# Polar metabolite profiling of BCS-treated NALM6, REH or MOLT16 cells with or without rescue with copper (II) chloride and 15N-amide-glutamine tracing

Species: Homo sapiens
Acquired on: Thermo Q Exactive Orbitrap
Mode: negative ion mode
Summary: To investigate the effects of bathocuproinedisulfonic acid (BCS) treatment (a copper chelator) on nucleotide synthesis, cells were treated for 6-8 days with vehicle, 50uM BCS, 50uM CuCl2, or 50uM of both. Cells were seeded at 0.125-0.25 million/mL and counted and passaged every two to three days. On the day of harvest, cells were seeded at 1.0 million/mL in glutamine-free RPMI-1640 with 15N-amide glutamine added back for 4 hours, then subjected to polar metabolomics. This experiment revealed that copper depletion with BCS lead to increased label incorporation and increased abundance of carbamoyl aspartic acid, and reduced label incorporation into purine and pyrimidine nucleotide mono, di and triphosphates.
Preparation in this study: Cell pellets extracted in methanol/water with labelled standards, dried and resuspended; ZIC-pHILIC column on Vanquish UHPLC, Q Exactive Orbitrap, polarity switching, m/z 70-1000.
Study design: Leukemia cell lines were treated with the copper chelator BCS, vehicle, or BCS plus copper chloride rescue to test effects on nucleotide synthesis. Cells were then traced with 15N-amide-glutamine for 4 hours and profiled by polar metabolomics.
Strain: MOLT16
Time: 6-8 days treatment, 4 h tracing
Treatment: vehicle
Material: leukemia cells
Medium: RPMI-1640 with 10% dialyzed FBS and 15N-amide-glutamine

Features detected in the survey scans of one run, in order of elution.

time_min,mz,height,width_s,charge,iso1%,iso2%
19.39,789.739,2.6e5,18,-,-,-
19.39,188.950,2.3e5,10,-,-,-
19.39,838.724,2.3e5,15,-,-,-
19.39,732.427,1.7e5,18,-,-,-
19.41,838.391,3.2e5,16,-,-,-
19.41,951.189,2.1e5,6,-,-,-
19.44,228.843,1.7e5,4,-,-,-
19.44,719.096,1.5e5,15,-,-,-
19.48,803.070,1.8e5,10,-,-,-
19.56,99.009,3.6e5,50,-,-,-
19.58,878.707,2.2e5,15,-,-,-
19.61,905.693,2.0e5,9,1,36,-
19.61,843.382,1.5e5,9,-,-,-
19.63,852.711,2.6e5,10,-,-,-
19.63,832.713,2.0e5,12,-,-,-
19.63,900.694,1.7e5,9,-,-,-
19.63,991.659,1.5e5,6,-,-,-
19.65,587.799,2.3e5,10,1,18,-
19.66,673.767,4.4e5,9,1,14,-
19.66,693.763,3.8e5,9,1,23,-
19.66,640.781,3.6e5,9,1,21,-
19.66,746.746,3.3e5,10,-,-,-
19.66,726.749,3.2e5,10,-,-,-
19.66,779.731,2.7e5,10,-,-,-
19.66,567.802,2.6e5,11,-,-,-
19.66,799.727,2.3e5,12,-,-,-
19.66,885.695,1.6e5,9,-,-,-
19.68,840.700,5.5e5,9,1,13,-
19.68,620.785,3.5e5,9,-,-,-
19.68,946.665,3.2e5,9,-,-,-
19.68,787.718,1.6e5,8,1,31,-
19.70,408.856,6.2e5,11,1,13,-
19.70,375.870,4.5e5,11,1,11,-
19.70,648.768,2.4e5,6,1,20,-
19.71,355.874,5.8e5,9,1,10,-
19.71,628.772,5.3e5,9,1,16,6
19.71,734.736,3.8e5,9,-,-,-
19.71,701.750,2.6e5,8,-,-,-
19.71,681.754,2.5e5,8,1,23,-
19.71,595.786,2.1e5,6,1,28,-
